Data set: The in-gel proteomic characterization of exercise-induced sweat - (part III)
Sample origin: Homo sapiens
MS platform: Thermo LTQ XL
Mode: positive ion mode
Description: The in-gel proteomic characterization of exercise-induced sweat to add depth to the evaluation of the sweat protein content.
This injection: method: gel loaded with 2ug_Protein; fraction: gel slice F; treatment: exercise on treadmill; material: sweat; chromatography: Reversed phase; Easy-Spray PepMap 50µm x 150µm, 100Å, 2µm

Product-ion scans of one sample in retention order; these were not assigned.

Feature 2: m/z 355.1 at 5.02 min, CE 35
{"ions": [[267.0, 999], [269.0, 14], [284.3, 20], [285.0, 121], [336.9, 29], [339.0, 39]]}

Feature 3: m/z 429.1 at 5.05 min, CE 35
{"ions": [[209.0, 22], [315.1, 17], [318.9, 58], [334.9, 23], [340.5, 62], [341.1, 999], [358.5, 113], [393.0, 18], [410.3, 24], [410.9, 75], [411.8, 10]]}

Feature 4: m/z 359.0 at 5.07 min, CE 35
{"ions": [[264.8, 51], [268.2, 90], [269.2, 117], [270.0, 207], [271.0, 92], [285.9, 21], [287.0, 42], [288.0, 29], [314.9, 46], [327.1, 75], [340.9, 999], [342.0, 31], [343.1, 27], [358.8, 51]]}

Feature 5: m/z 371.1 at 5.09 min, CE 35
{"ions": [[129.0, 36], [147.0, 32], [258.7, 20], [281.1, 17], [282.1, 29], [283.2, 32], [324.7, 14], [335.0, 21], [352.9, 205], [354.5, 116], [355.1, 999], [370.8, 13]]}

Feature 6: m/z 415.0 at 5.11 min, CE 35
{"ions": [[327.0, 999], [344.6, 86], [379.1, 10], [396.3, 13], [396.9, 78], [399.1, 30], [414.9, 13]]}

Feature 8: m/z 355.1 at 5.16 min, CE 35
{"ions": [[267.0, 999], [269.0, 11], [284.9, 145], [336.9, 40], [339.2, 38]]}

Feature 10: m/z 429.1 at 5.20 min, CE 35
{"ions": [[209.0, 17], [319.0, 47], [341.1, 999], [358.2, 58], [358.8, 40], [410.9, 48]]}

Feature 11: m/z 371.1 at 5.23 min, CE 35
{"ions": [[111.0, 11], [129.0, 23], [147.0, 30], [259.1, 18], [281.0, 10], [282.0, 21], [283.0, 39], [335.0, 18], [343.0, 10], [352.9, 175], [353.8, 13], [355.1, 999]]}

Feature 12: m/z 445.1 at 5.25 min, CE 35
{"ions": [[341.1, 217], [358.5, 17], [399.0, 18], [425.7, 16], [426.9, 125], [429.0, 999], [444.8, 12]]}

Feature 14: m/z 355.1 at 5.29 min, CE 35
{"ions": [[266.9, 999], [269.1, 13], [285.0, 151], [336.8, 43], [339.1, 44]]}

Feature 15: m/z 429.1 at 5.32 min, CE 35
{"ions": [[209.0, 16], [319.0, 71], [341.1, 999], [358.0, 20], [358.7, 79], [410.9, 45]]}

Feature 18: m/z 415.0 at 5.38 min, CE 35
{"ions": [[327.0, 999], [344.0, 18], [344.7, 105], [369.0, 13], [396.8, 102], [399.1, 52], [414.8, 11]]}

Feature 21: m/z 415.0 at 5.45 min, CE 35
{"ions": [[327.0, 999], [344.7, 92], [396.9, 96], [399.1, 38]]}

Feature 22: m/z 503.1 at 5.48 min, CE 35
{"ions": [[147.2, 12], [221.0, 72], [239.0, 14], [264.9, 26], [281.0, 999], [298.8, 64], [327.1, 31], [341.1, 110], [415.0, 265], [456.8, 20], [466.9, 17], [484.2, 27], [484.9, 143], [485.8, 20]]}

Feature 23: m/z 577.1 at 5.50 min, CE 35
{"ions": [[221.0, 556], [249.0, 98], [264.9, 198], [267.0, 224], [281.1, 925], [298.3, 108], [355.1, 999], [415.1, 821], [489.1, 435], [530.7, 303], [540.8, 113], [556.9, 96], [558.6, 245], [559.3, 123]]}

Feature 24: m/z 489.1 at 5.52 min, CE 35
{"ions": [[401.0, 999], [413.1, 13], [414.8, 13], [417.1, 14], [418.2, 30], [452.7, 26], [468.3, 13], [470.8, 126]]}

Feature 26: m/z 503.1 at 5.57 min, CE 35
{"ions": [[221.2, 65], [249.1, 16], [265.0, 24], [281.0, 999], [298.2, 32], [298.8, 59], [341.0, 114], [358.5, 10], [414.5, 33], [415.1, 202], [457.0, 16], [466.7, 12], [484.9, 88], [502.7, 12]]}

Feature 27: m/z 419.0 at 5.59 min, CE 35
{"ions": [[328.2, 22], [329.1, 174], [330.0, 177], [331.1, 109], [345.0, 21], [348.1, 25], [372.9, 111], [377.1, 16], [383.0, 42], [399.0, 37], [401.0, 999], [402.0, 55], [403.2, 284], [419.0, 47]]}

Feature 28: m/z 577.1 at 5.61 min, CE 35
{"ions": [[221.0, 362], [267.1, 189], [281.2, 596], [355.1, 999], [401.1, 291], [415.0, 397], [488.5, 155], [489.2, 154], [518.9, 124], [530.8, 230], [541.0, 120], [558.1, 141], [558.9, 454], [577.2, 103]]}

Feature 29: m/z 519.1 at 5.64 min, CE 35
{"ions": [[265.2, 93], [281.1, 999], [298.9, 179], [385.0, 35], [415.1, 62], [472.1, 36], [473.0, 94], [474.6, 36], [475.6, 45], [498.6, 31], [500.8, 335], [502.2, 155], [503.0, 374], [519.2, 50]]}

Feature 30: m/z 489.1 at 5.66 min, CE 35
{"ions": [[380.9, 10], [393.2, 19], [401.0, 999], [417.7, 28], [418.4, 32], [419.0, 13], [421.5, 12], [429.9, 12], [442.4, 12], [443.1, 31], [452.8, 30], [461.0, 11], [470.9, 168], [472.0, 24]]}

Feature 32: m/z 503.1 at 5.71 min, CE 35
{"ions": [[221.1, 83], [265.0, 38], [281.1, 999], [298.5, 34], [341.1, 107], [358.4, 13], [414.5, 23], [415.2, 245], [440.7, 10], [456.2, 11], [456.9, 26], [484.7, 150]]}

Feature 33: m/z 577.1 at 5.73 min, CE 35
{"ions": [[207.1, 72], [221.1, 724], [265.1, 167], [267.2, 83], [281.2, 721], [355.1, 999], [401.1, 98], [414.9, 597], [426.1, 67], [489.0, 109], [495.9, 83], [530.7, 231], [558.7, 569], [577.0, 156]]}

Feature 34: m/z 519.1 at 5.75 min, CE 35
{"ions": [[221.1, 99], [281.0, 999], [298.1, 100], [392.9, 84], [415.1, 92], [455.9, 65], [472.8, 56], [483.0, 208], [500.2, 246], [500.8, 505], [502.0, 188], [503.0, 672], [510.2, 78], [519.2, 70]]}

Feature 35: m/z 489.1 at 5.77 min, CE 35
{"ions": [[345.3, 12], [370.7, 11], [401.1, 999], [417.3, 29], [418.6, 17], [430.2, 10], [435.0, 15], [442.8, 21], [448.1, 10], [452.8, 25], [468.9, 17], [470.2, 50], [470.9, 126], [472.0, 10]]}

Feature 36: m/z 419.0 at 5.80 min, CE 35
{"ions": [[328.0, 42], [329.1, 152], [330.0, 202], [330.9, 52], [347.5, 33], [358.8, 27], [372.7, 99], [374.8, 40], [382.8, 71], [399.0, 24], [400.9, 999], [401.9, 56], [403.0, 176], [418.8, 126]]}

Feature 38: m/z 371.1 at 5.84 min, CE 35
{"ions": [[129.1, 23], [147.0, 25], [240.7, 15], [258.9, 36], [282.1, 28], [283.2, 32], [299.1, 10], [325.0, 14], [326.8, 14], [352.9, 189], [355.1, 999]]}

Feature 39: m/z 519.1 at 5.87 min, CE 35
{"ions": [[281.1, 999], [297.6, 51], [298.5, 44], [355.0, 39], [423.0, 83], [446.8, 39], [462.4, 40], [472.9, 132], [473.8, 46], [482.9, 96], [500.3, 175], [500.9, 524], [502.9, 690], [518.8, 41]]}

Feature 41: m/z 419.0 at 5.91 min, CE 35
{"ions": [[328.0, 34], [329.0, 115], [330.0, 196], [331.0, 87], [347.2, 39], [372.9, 30], [374.8, 68], [376.0, 28], [383.1, 50], [398.6, 25], [400.2, 41], [400.9, 999], [401.8, 40], [403.1, 217]]}

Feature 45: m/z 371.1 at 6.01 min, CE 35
{"ions": [[128.8, 17], [147.0, 31], [240.5, 14], [259.0, 31], [281.0, 19], [282.1, 21], [283.1, 27], [326.8, 11], [352.9, 140], [354.1, 26], [355.1, 999]]}

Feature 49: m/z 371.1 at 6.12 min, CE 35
{"ions": [[111.2, 11], [129.0, 24], [146.8, 27], [240.4, 12], [258.9, 18], [281.0, 19], [282.1, 27], [283.0, 15], [326.9, 16], [328.0, 12], [334.7, 14], [352.9, 182], [354.0, 21], [355.1, 999]]}

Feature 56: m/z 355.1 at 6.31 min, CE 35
{"ions": [[267.0, 999], [269.0, 14], [284.3, 23], [284.9, 127], [336.9, 42], [338.1, 12], [339.0, 40]]}

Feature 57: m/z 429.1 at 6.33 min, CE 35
{"ions": [[209.0, 17], [318.9, 58], [341.0, 999], [358.1, 50], [358.7, 48], [410.8, 44]]}

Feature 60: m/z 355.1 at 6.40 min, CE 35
{"ions": [[267.0, 999], [269.0, 15], [284.9, 160], [336.8, 40], [339.0, 40]]}

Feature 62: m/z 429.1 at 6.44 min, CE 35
{"ions": [[208.9, 16], [318.9, 44], [341.0, 999], [357.3, 11], [358.2, 72], [358.9, 33], [410.9, 50]]}

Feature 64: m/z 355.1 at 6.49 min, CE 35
{"ions": [[267.0, 999], [268.9, 11], [284.9, 138], [336.9, 36], [339.1, 43]]}

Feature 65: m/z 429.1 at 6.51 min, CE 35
{"ions": [[209.0, 15], [318.9, 46], [341.0, 999], [357.2, 15], [358.5, 86], [375.0, 10], [410.3, 13], [411.0, 44]]}

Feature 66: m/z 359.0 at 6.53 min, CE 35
{"ions": [[267.6, 27], [268.4, 67], [269.1, 101], [270.0, 136], [271.1, 98], [287.0, 29], [287.8, 35], [312.9, 29], [322.9, 20], [327.0, 106], [341.0, 999], [342.1, 34], [343.0, 56], [358.9, 41]]}

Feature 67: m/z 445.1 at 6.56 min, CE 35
{"ions": [[341.0, 222], [358.2, 11], [398.7, 17], [409.1, 11], [426.4, 13], [427.0, 93], [429.1, 999]]}

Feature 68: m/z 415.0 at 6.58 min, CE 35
{"ions": [[327.0, 999], [344.7, 95], [368.9, 23], [379.0, 18], [396.9, 78], [399.0, 35], [414.8, 17]]}

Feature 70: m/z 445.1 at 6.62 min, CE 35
{"ions": [[341.1, 222], [358.0, 15], [399.2, 14], [408.8, 10], [426.9, 90], [429.0, 999]]}

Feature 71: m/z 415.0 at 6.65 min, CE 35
{"ions": [[327.1, 999], [344.1, 11], [344.7, 104], [378.6, 10], [397.0, 64], [399.2, 34]]}

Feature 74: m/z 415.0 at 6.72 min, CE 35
{"ions": [[327.0, 999], [344.8, 125], [396.9, 29], [399.1, 58]]}

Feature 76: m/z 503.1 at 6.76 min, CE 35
{"ions": [[221.2, 96], [264.8, 36], [281.1, 999], [298.1, 16], [298.8, 41], [327.1, 10], [341.0, 138], [358.6, 12], [415.2, 304], [485.2, 42]]}

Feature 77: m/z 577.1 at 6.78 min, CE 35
{"ions": [[207.1, 76], [221.0, 828], [249.3, 109], [267.2, 75], [280.9, 879], [339.3, 147], [355.1, 999], [375.4, 146], [397.2, 69], [415.0, 568], [445.7, 120], [463.9, 85], [489.1, 521], [516.0, 92]]}

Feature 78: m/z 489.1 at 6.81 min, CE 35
{"ions": [[401.1, 999], [418.1, 24], [418.9, 16], [443.2, 21], [470.3, 15], [471.3, 42], [472.1, 18]]}

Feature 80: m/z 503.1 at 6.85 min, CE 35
{"ions": [[221.2, 66], [265.1, 35], [281.0, 999], [298.6, 79], [327.4, 13], [341.1, 124], [415.1, 214], [456.8, 10], [484.9, 15]]}

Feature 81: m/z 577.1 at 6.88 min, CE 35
{"ions": [[207.1, 64], [221.2, 595], [267.1, 330], [281.1, 768], [298.8, 61], [355.2, 999], [401.1, 63], [415.1, 869], [489.1, 353], [494.3, 55], [499.2, 59], [546.3, 85], [559.1, 112], [559.8, 57]]}

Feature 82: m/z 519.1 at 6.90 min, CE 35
{"ions": [[223.0, 40], [248.9, 43], [265.2, 36], [281.1, 999], [297.8, 42], [298.9, 49], [331.1, 27], [357.0, 19], [415.2, 44], [456.0, 36], [482.9, 18], [500.8, 25], [502.9, 562], [519.1, 17]]}

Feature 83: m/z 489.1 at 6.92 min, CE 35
{"ions": [[245.9, 28], [401.0, 999], [418.3, 20], [471.2, 17]]}

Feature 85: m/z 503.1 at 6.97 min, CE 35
{"ions": [[221.1, 60], [238.5, 11], [265.1, 80], [281.1, 999], [298.6, 96], [341.1, 137], [415.1, 260], [467.0, 10]]}

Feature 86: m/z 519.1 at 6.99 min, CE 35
{"ions": [[221.3, 66], [265.3, 29], [281.0, 999], [297.5, 49], [298.7, 166], [406.7, 25], [415.1, 89], [429.3, 43], [431.2, 32], [445.0, 56], [457.2, 29], [483.3, 30], [502.9, 509], [519.1, 26]]}

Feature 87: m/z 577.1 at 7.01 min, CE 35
{"ions": [[205.0, 65], [221.0, 575], [265.0, 89], [266.9, 214], [281.1, 622], [336.1, 39], [355.1, 999], [360.5, 42], [392.3, 57], [401.1, 62], [415.1, 279], [444.7, 49], [489.1, 221], [560.2, 61]]}

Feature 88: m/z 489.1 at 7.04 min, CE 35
{"ions": [[245.7, 16], [401.1, 999], [403.1, 10], [418.7, 26]]}

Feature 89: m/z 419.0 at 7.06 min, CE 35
{"ions": [[271.0, 14], [275.6, 16], [326.8, 13], [328.1, 77], [329.0, 68], [330.0, 395], [330.9, 125], [347.1, 42], [349.0, 32], [383.4, 18], [400.1, 39], [401.0, 999], [402.5, 163], [403.1, 292]]}

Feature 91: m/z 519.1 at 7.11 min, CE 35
{"ions": [[221.0, 53], [222.4, 29], [281.1, 999], [298.3, 41], [298.9, 26], [341.4, 24], [413.6, 30], [414.7, 74], [431.1, 20], [500.6, 31], [501.6, 141], [502.5, 99], [503.1, 480], [504.2, 25]]}

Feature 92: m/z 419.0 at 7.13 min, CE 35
{"ions": [[235.1, 24], [321.2, 15], [328.0, 105], [328.9, 89], [330.1, 260], [331.1, 179], [346.9, 32], [359.0, 19], [362.2, 28], [373.6, 11], [382.1, 17], [382.9, 17], [401.0, 999], [403.1, 370]]}

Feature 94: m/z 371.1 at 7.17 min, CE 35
{"ions": [[129.1, 30], [147.1, 28], [258.9, 28], [281.1, 17], [282.0, 19], [283.0, 18], [352.8, 21], [355.0, 999]]}

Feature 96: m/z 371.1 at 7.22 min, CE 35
{"ions": [[129.1, 16], [146.9, 19], [258.9, 14], [282.0, 14], [283.1, 22], [353.0, 34], [355.1, 999]]}

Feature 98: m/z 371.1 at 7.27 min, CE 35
{"ions": [[129.0, 23], [146.9, 11], [240.6, 10], [258.5, 15], [259.2, 18], [282.2, 27], [283.2, 12], [352.6, 16], [353.3, 23], [355.1, 999]]}

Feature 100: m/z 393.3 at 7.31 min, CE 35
{"ions": [[281.3, 198], [296.9, 61], [322.0, 73], [323.0, 73], [332.8, 55], [347.2, 140], [348.9, 56], [355.4, 60], [356.9, 156], [374.9, 999], [375.7, 100], [376.5, 58], [377.8, 69], [393.0, 134]]}

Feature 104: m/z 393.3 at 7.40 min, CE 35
{"ions": [[134.2, 78], [281.2, 410], [317.3, 62], [323.0, 73], [333.8, 80], [335.1, 74], [337.0, 96], [347.0, 77], [349.0, 123], [357.2, 179], [360.4, 64], [364.4, 100], [375.0, 999], [375.8, 185]]}

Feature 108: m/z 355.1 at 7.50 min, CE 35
{"ions": [[267.0, 999], [269.0, 18], [285.0, 155], [337.1, 14], [339.0, 41]]}

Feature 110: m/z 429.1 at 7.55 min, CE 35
{"ions": [[209.0, 15], [318.9, 46], [341.1, 999], [357.8, 13], [358.6, 101], [410.7, 30]]}

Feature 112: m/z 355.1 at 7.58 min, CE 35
{"ions": [[267.0, 999], [269.0, 14], [284.9, 150], [339.1, 42]]}

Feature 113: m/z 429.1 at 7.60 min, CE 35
{"ions": [[208.9, 13], [315.0, 12], [319.0, 51], [325.0, 12], [334.9, 26], [341.0, 999], [357.5, 17], [358.7, 108], [411.0, 36]]}

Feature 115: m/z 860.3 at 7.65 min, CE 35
{"ions": [[430.7, 138], [467.1, 93], [553.9, 59], [679.8, 79], [724.0, 182], [745.5, 999], [766.1, 185], [766.9, 82], [798.0, 177], [829.6, 66], [834.6, 383], [840.8, 91], [841.7, 150], [842.9, 125]]}

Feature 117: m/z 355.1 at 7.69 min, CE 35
{"ions": [[267.0, 999], [269.0, 15], [284.9, 144], [339.0, 48]]}

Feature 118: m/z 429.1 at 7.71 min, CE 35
{"ions": [[209.0, 16], [314.8, 11], [319.0, 55], [325.1, 13], [335.0, 33], [341.1, 999], [358.1, 43], [358.9, 59], [410.9, 28]]}

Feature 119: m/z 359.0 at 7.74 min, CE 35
{"ions": [[223.1, 16], [265.0, 45], [267.7, 70], [269.0, 161], [270.1, 277], [271.0, 73], [288.1, 31], [288.9, 27], [314.8, 17], [327.0, 117], [341.0, 999], [342.1, 56], [343.1, 52], [358.8, 48]]}

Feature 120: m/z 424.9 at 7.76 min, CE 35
{"ions": [[159.0, 999], [287.3, 15], [289.2, 23], [309.0, 20], [310.9, 80], [331.0, 196], [380.9, 31], [383.6, 26], [389.7, 15], [396.1, 14], [405.9, 33], [407.0, 201], [408.1, 46], [425.1, 14]]}

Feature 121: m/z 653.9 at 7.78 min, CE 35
{"ions": [[267.1, 303], [415.1, 129], [428.5, 167], [518.2, 188], [521.9, 162], [522.8, 372], [539.3, 284], [540.0, 999], [549.0, 127], [555.0, 125], [559.5, 499], [606.1, 140], [635.5, 557], [636.6, 612]]}

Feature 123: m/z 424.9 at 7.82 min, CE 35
{"ions": [[158.9, 999], [231.2, 17], [310.4, 106], [311.0, 38], [329.1, 17], [330.1, 35], [331.0, 142], [379.0, 32], [381.1, 30], [390.1, 23], [404.1, 32], [405.7, 38], [406.9, 219], [407.8, 44]]}

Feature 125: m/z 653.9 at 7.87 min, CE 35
{"ions": [[343.2, 102], [425.1, 129], [429.2, 135], [430.9, 138], [480.2, 134], [517.8, 126], [523.0, 186], [539.0, 664], [539.9, 939], [559.0, 324], [560.1, 178], [635.3, 330], [636.0, 999], [637.0, 525]]}

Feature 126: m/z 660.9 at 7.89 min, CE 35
{"ions": [[454.2, 104], [481.3, 71], [525.0, 352], [529.0, 291], [544.5, 87], [545.9, 314], [546.9, 999], [564.1, 142], [566.8, 311], [567.6, 64], [631.1, 108], [642.0, 411], [643.0, 634], [660.9, 124]]}

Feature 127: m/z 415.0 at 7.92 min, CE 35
{"ions": [[300.8, 26], [320.9, 45], [327.0, 999], [344.2, 22], [344.9, 87], [396.8, 52], [398.0, 19], [399.1, 51]]}

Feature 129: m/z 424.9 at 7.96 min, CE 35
{"ions": [[159.0, 999], [289.0, 15], [310.1, 46], [310.9, 59], [330.2, 33], [331.1, 100], [347.6, 19], [348.8, 44], [367.0, 17], [388.8, 20], [406.1, 130], [407.0, 148], [408.1, 24], [424.9, 21]]}

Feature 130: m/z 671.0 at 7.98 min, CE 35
{"ions": [[483.3, 236], [528.1, 226], [537.0, 130], [540.0, 425], [556.7, 999], [573.6, 205], [577.1, 280], [583.0, 191], [642.4, 244], [652.1, 350], [653.0, 876], [653.6, 301], [655.1, 180], [662.9, 126]]}

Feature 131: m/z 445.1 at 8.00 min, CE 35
{"ions": [[330.8, 51], [341.1, 192], [350.8, 26], [426.8, 170], [429.0, 999]]}

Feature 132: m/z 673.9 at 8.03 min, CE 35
{"ions": [[298.1, 67], [393.3, 77], [544.9, 294], [561.5, 999], [562.2, 473], [579.3, 159], [582.1, 62], [598.4, 64], [617.9, 64], [619.4, 102], [639.5, 89], [657.4, 298], [658.1, 79], [659.0, 233]]}

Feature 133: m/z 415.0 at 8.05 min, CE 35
{"ions": [[300.9, 13], [321.0, 11], [327.0, 999], [343.5, 14], [344.8, 107], [397.0, 60], [398.1, 13], [399.1, 38]]}

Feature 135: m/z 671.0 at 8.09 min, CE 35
{"ions": [[446.1, 187], [481.4, 404], [533.9, 297], [539.4, 212], [540.0, 410], [556.0, 970], [557.0, 999], [560.8, 221], [630.1, 208], [642.6, 320], [652.3, 496], [653.3, 488], [659.5, 235], [670.8, 219]]}

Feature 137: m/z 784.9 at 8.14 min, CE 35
{"ions": [[310.9, 236], [452.9, 536], [474.8, 180], [628.2, 166], [648.1, 212], [649.1, 241], [653.1, 284], [669.8, 699], [670.9, 999], [691.0, 720], [743.9, 177], [748.0, 624], [766.9, 919], [768.0, 384]]}

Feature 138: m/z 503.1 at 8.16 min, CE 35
{"ions": [[221.2, 61], [249.0, 17], [265.0, 21], [281.1, 999], [298.5, 75], [327.0, 14], [341.1, 103], [380.2, 11], [389.0, 78], [409.1, 64], [415.1, 267], [484.4, 30], [485.0, 49]]}

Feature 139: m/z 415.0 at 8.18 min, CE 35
{"ions": [[300.9, 11], [321.0, 18], [327.0, 999], [344.7, 115], [397.0, 13], [399.1, 32]]}

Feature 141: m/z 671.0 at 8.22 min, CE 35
{"ions": [[420.2, 115], [509.3, 125], [534.9, 175], [539.8, 999], [555.1, 186], [556.2, 693], [557.2, 702], [576.0, 170], [576.9, 608], [586.8, 153], [650.9, 174], [651.8, 200], [652.9, 323], [653.8, 273]]}

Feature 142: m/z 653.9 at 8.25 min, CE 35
{"ions": [[354.9, 215], [362.4, 178], [415.0, 420], [522.8, 462], [539.2, 309], [540.0, 999], [558.9, 128], [565.0, 158], [595.6, 109], [634.3, 117], [635.9, 654], [636.8, 545], [638.0, 174], [652.3, 171]]}

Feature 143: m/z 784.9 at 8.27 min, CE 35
{"ions": [[339.1, 167], [563.0, 176], [627.1, 206], [648.8, 114], [664.5, 120], [670.3, 973], [671.0, 443], [687.8, 246], [691.0, 999], [722.5, 136], [759.2, 436], [765.6, 334], [766.3, 310], [767.7, 230]]}

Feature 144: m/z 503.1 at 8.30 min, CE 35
{"ions": [[221.1, 99], [249.0, 16], [265.1, 38], [281.0, 999], [298.6, 59], [299.3, 10], [327.0, 20], [341.0, 129], [389.1, 54], [409.0, 33], [415.1, 275], [430.8, 11], [484.8, 70], [502.8, 10]]}

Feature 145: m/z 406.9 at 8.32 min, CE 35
{"ions": [[200.9, 62], [292.5, 187], [293.1, 725], [311.0, 209], [312.0, 546], [313.1, 390], [363.0, 62], [386.4, 84], [387.9, 744], [388.9, 999], [390.0, 116], [391.1, 83], [394.9, 66], [407.1, 69]]}

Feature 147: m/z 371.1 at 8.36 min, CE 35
{"ions": [[129.0, 29], [147.0, 30], [241.2, 10], [258.6, 10], [276.9, 14], [281.2, 16], [282.0, 20], [283.2, 21], [352.9, 67], [355.0, 999]]}
